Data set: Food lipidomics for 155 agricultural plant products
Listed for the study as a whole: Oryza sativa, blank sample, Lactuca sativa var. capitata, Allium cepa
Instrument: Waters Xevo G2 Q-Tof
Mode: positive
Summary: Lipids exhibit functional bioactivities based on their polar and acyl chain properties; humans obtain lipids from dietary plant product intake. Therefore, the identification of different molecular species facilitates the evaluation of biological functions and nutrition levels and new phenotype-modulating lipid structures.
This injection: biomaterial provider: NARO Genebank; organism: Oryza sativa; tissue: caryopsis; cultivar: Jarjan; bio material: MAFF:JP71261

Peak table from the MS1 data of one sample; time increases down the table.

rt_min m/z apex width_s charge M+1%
8.85 991.875 3.7e3 9 1 37
8.85 963.659 3.5e3 11 - -
8.85 880.737 2.3e3 9 - -
8.85 879.734 2.1e3 13 - -
8.92 900.800 3.6e6 10 1 63
8.92 902.685 2.6e4 10 - -
8.92 901.131 2.1e4 8 - -
8.92 989.670 3.7e3 10 1 78
8.92 836.776 2.8e3 12 1 50
8.95 941.827 7.1e4 10 1 69
8.95 1016.886 6.2e3 12 1 64
8.95 1030.901 2.9e3 10 - -
8.95 956.840 2.5e3 12 - -
8.95 902.041 2.4e3 12 - -
8.95 901.272 1.9e3 10 - -
8.98 914.813 6.2e3 12 - -
8.98 921.727 6.1e3 12 - -
8.98 121.123 2.2e3 99 - -
9.02 926.815 1.2e5 8 1 66
9.02 862.785 2.5e4 8 1 64
9.02 906.765 8.8e3 8 - -
9.02 391.284 6.9e3 14 - -
9.08 824.769 1.5e5 8 1 58
9.08 888.799 2.7e4 12 1 69
9.08 855.742 1.0e4 6 - -
9.08 865.792 9.3e3 8 1 51
9.08 871.712 3.4e3 8 1 58
9.12 850.784 1.8e6 8 1 56
9.12 891.811 4.7e4 6 1 66
9.12 920.829 4.9e3 11 1 68
9.12 967.867 3.8e3 8 - -
9.19 876.800 3.4e6 11 1 60
9.19 917.827 6.4e4 11 1 69
9.19 877.690 4.7e4 11 - -
9.19 877.177 4.0e4 7 - -
9.19 877.123 1.9e4 11 - -
9.19 879.133 1.8e4 7 - -
9.19 877.947 1.2e4 11 - -
9.19 993.891 5.7e3 9 - -
9.19 577.522 3.7e3 11 - -
9.19 946.839 3.6e3 11 1 76
9.19 882.765 3.6e3 7 - -
9.19 967.675 3.4e3 9 - -
9.19 876.291 1.8e3 7 - -
9.22 1006.896 3.5e3 11 - -
9.22 965.669 2.4e3 13 - -
9.26 603.533 3.3e3 12 1 32
9.26 902.434 2.7e3 12 - -
9.29 902.816 3.0e6 10 1 60
9.29 943.843 6.5e4 10 1 63
9.29 903.964 1.6e4 8 - -
9.29 903.146 1.4e4 8 - -
9.29 916.824 5.1e3 14 - -
9.29 1018.894 4.7e3 14 - -
9.29 903.490 3.5e3 8 - -
9.29 1032.919 3.3e3 8 1 56
9.29 993.691 3.2e3 9 1 58
9.33 692.633 6.9e3 10 1 54
9.33 972.857 4.2e3 14 1 81
9.33 923.746 3.5e3 17 - -
9.36 931.841 1.1e4 15 - -
9.36 907.776 1.1e4 9 1 69
9.39 706.648 1.3e4 9 1 41
9.39 864.801 1.2e4 9 1 65
9.39 409.382 4.7e3 7 1 25
9.45 932.849 2.6e3 27 - -
9.47 928.832 1.7e5 13 1 67
9.47 890.817 2.0e4 9 1 65
9.47 933.789 8.4e3 9 1 57
9.47 969.857 8.0e3 11 1 88
9.47 949.759 2.9e3 11 - -
9.47 942.847 2.2e3 11 - -
9.50 680.634 2.3e4 8 1 53
9.50 954.848 9.1e3 7 1 63
9.52 383.364 4.3e3 10 - -
9.52 392.290 2.0e3 16 - -
9.54 692.634 1.0e4 7 1 61
9.54 916.833 7.3e3 11 - -
9.58 852.800 7.2e4 8 1 58
9.59 884.769 6.7e3 6 - -
9.59 894.848 2.0e3 11 - -
9.62 878.816 5.9e5 9 1 60
9.62 919.843 2.4e4 9 1 73
9.62 720.665 1.3e4 9 1 46
9.62 423.398 5.3e3 7 - -
9.62 892.833 4.9e3 9 - -
9.62 994.896 2.8e3 7 1 66
9.62 900.747 2.8e3 10 1 33
9.62 1008.917 1.8e3 7 - -
9.69 904.832 9.0e5 10 1 60
9.72 694.650 3.0e4 10 1 51
9.72 945.861 2.6e4 12 1 77
9.72 397.383 5.3e3 8 1 32
9.72 974.877 3.8e3 12 1 67
9.72 934.864 2.6e3 16 - -
9.72 1021.912 2.1e3 15 - -
9.76 909.792 8.9e3 13 1 71
9.76 904.717 5.0e3 13 - -
9.76 1020.915 3.4e3 12 1 59
9.76 926.770 2.5e3 12 - -
9.76 1034.934 1.8e3 13 1 40
9.82 930.848 2.3e5 12 1 66
9.84 971.875 1.2e4 11 1 69
9.84 935.804 9.3e3 9 1 62
9.84 951.774 4.1e3 7 - -
9.87 944.857 2.8e3 11 - -
9.89 893.833 3.7e3 7 1 29
9.91 708.659 2.7e3 8 1 63
9.93 708.664 3.2e3 13 1 54
9.93 427.375 1.8e3 8 - -
9.97 982.870 3.9e3 6 1 83
9.97 961.811 3.6e3 6 1 68
9.97 977.790 2.1e3 8 - -
9.98 956.857 5.7e4 6 1 66
9.98 997.883 3.7e3 7 1 77
9.99 682.647 4.3e3 9 1 47
9.99 383.365 2.3e3 9 - -
10.00 902.790 1.8e3 5 - -
10.01 918.844 6.7e3 10 1 70
10.05 392.286 2.6e3 42 - -
10.07 885.777 2.4e3 4 - -
10.09 880.827 3.1e4 8 1 57
10.09 944.859 5.1e3 6 - -
10.09 921.855 3.1e3 9 1 46
10.11 911.800 8.9e3 6 1 56
10.11 927.775 3.7e3 8 1 45
10.11 920.856 2.7e3 7 - -
10.11 423.398 2.1e3 7 - -
10.13 906.844 2.2e5 7 1 60
10.13 947.873 1.0e4 8 1 67
10.13 1022.923 1.8e3 7 1 57
10.17 982.877 6.0e3 7 1 59
10.19 1002.916 1.9e3 17 - -
10.21 932.861 2.8e5 10 1 68
10.21 973.887 1.3e4 11 1 71
10.21 937.816 1.1e4 11 1 56
10.21 696.662 6.7e3 9 - -
10.21 397.380 3.5e3 10 - -
10.21 946.875 2.9e3 12 - -
10.21 932.658 1.9e3 8 - -
10.24 953.788 3.9e3 13 1 59
10.24 971.874 2.8e3 6 - -
10.27 1048.953 2.3e3 11 1 51
10.32 979.808 2.4e3 7 - -
10.34 958.876 7.0e4 7 1 71
10.34 999.901 4.5e3 7 1 87
10.35 963.829 5.0e3 7 1 61
10.36 963.841 4.9e3 5 1 63
10.40 920.857 4.4e3 7 1 53
10.46 129.101 1.8e3 5 - -
10.47 1025.916 4.9e3 7 1 82
10.47 1005.817 2.3e3 8 1 68
10.48 228.197 2.0e3 69 - -
10.48 984.891 5.8e4 6 1 68
10.48 989.850 4.8e3 5 - -
10.49 188.958 1.8e3 50 - -
10.52 427.374 1.8e3 4 - -
10.54 946.878 9.3e3 8 1 64
10.56 251.185 1.9e3 30 - -
10.57 279.159 1.9e3 12 - -
10.59 908.861 9.6e3 7 1 81
10.59 972.893 8.4e3 8 1 66
10.63 939.832 6.2e3 6 1 56
10.63 975.903 5.6e3 8 1 71
10.64 934.877 7.8e4 7 1 67
10.67 986.907 3.8e3 3 - -
10.73 998.905 3.0e3 6 1 59
10.74 962.899 2.4e4 12 1 23
10.74 982.824 1.9e3 9 - -
10.76 1001.917 7.3e3 11 1 81
10.76 427.382 2.2e3 14 - -
10.77 981.821 4.1e3 9 - -
10.77 974.904 2.5e3 16 - -
10.78 960.892 9.6e4 12 1 67
10.78 965.847 7.6e3 12 1 72
10.84 986.907 7.4e4 7 1 70
10.84 1007.839 3.0e3 7 - -
10.84 228.197 2.2e3 9 1 22
10.85 991.863 5.1e3 7 1 73
10.85 1027.933 4.1e3 8 1 63
10.87 1028.949 3.3e3 8 1 53
10.91 948.891 5.9e3 7 1 59
10.94 228.199 2.1e3 1 - -
10.97 974.908 9.3e3 10 1 68
10.97 228.196 2.6e3 30 1 18
10.99 1012.924 1.2e4 6 - -
10.99 1014.932 2.8e3 7 - -
11.00 279.161 2.1e3 18 - -
11.02 1013.927 8.7e3 6 - -
11.02 976.913 2.3e3 6 - -
11.03 392.285 3.1e3 5 - -
11.09 121.123 2.9e3 136 - -
11.09 279.158 2.3e3 6 1 17
11.10 1000.926 4.9e3 6 1 68
11.10 419.315 4.8e3 60 - -
11.11 251.186 2.3e3 6 - -
11.13 936.892 7.8e3 8 1 63
11.16 967.864 4.4e3 8 1 56
11.18 962.909 5.3e4 8 1 71
11.19 1004.937 3.3e3 9 1 42
11.19 251.185 2.3e3 20 - -
11.25 988.924 8.4e4 9 1 71
11.26 993.879 6.1e3 10 1 66
11.26 1009.853 3.2e3 9 1 78
11.28 1029.950 5.0e3 12 1 102
11.41 1014.937 1.5e4 7 1 70
11.42 427.370 1.9e3 3 - -
11.46 1017.941 2.0e3 2 - -
11.50 976.920 3.6e3 5 1 60
11.50 1015.945 2.6e3 2 - -
11.51 392.286 2.7e3 50 - -
11.52 149.932 2.2e3 112 - -
11.52 251.184 1.9e3 3 - -
11.52 279.159 2.2e3 13 - -
11.55 228.198 2.2e3 7 - -
11.56 1002.935 4.9e3 8 1 86
11.59 228.195 2.5e3 5 - -
11.60 1040.950 2.0e3 5 1 56
11.63 251.183 1.9e3 2 - -
11.68 170.130 3.2e3 170 - -
11.69 251.186 2.8e3 5 - -
11.70 427.377 2.2e3 37 - -
11.74 965.921 1.8e3 2 - -
11.76 964.923 1.8e3 7 - -
11.81 990.937 1.2e4 9 1 67
11.84 1031.969 1.9e3 9 - -
11.84 1057.966 1.9e3 6 - -
11.87 427.373 1.9e3 8 - -
11.89 1016.953 1.6e4 9 1 65
12.00 279.159 2.0e3 21 1 20
12.04 149.024 2.4e3 23 1 17
12.04 228.197 2.3e3 27 - -
12.07 391.283 9.6e3 187 - -
12.07 251.185 1.9e3 10 - -
12.10 1042.969 2.1e3 10 - -
12.11 228.197 2.4e3 3 - -
12.19 228.196 2.4e3 8 - -
12.21 147.932 2.9e3 18 - -
12.24 251.183 1.9e3 5 - -
12.27 392.286 2.9e3 23 - -
12.27 170.130 2.7e3 13 - -
12.28 427.379 1.9e3 4 - -
12.30 251.186 2.1e3 7 - -
12.32 188.958 2.0e3 6 - -
12.33 279.159 2.2e3 7 - -
12.36 419.314 5.3e3 91 - -
12.37 149.932 2.2e3 29 - -
12.39 228.197 2.5e3 15 - -
12.45 392.286 3.2e3 11 - -
12.46 251.188 2.0e3 4 - -
12.51 427.377 2.2e3 24 1 33
12.52 279.159 2.0e3 8 1 25
12.53 420.322 1.9e3 3 - -
12.53 1018.966 1.9e3 8 - -
12.56 228.197 2.3e3 14 - -
12.58 170.132 2.5e3 3 - -
12.58 149.932 2.1e3 19 - -
12.59 392.287 2.3e3 10 - -
12.61 170.129 3.1e3 4 - -
12.64 251.186 2.0e3 16 - -
12.67 149.025 2.1e3 28 - -
12.70 279.160 1.8e3 2 - -
12.74 279.159 2.0e3 7 - -
12.77 147.932 3.3e3 28 - -
12.84 228.195 1.9e3 5 1 23
12.85 527.858 5.3e3 2 - -
12.85 513.847 2.9e3 1 - -
12.85 569.899 2.0e3 1 - -
12.85 541.873 6.8e3 2 - -
12.85 481.818 1.8e3 2 - -
12.89 541.877 8.1e3 1 1 20
12.89 555.889 6.0e3 2 1 16
12.89 527.861 5.6e3 2 - -
13.00 149.932 2.3e3 15 - -
13.22 146.982 5.7e3 41 1 7
13.23 227.128 2.5e3 37 1 12
13.27 103.956 2.1e3 19 - -
13.28 144.983 1.2e4 40 - -
13.32 155.107 1.8e3 8 - -
13.50 188.959 1.8e3 18 - -
13.54 227.131 2.2e3 5 - -
13.62 227.129 2.7e3 17 1 25
13.64 211.135 2.2e3 40 - -
13.71 169.088 2.9e3 45 - -
13.85 170.130 1.9e3 13 - -
13.98 211.135 2.2e3 23 - -
14.08 183.101 2.3e3 3 - -
14.14 147.932 2.0e3 6 - -
14.27 211.134 2.5e3 17 - -
14.35 183.103 2.5e3 68 1 21
14.43 147.929 2.4e3 1 - -
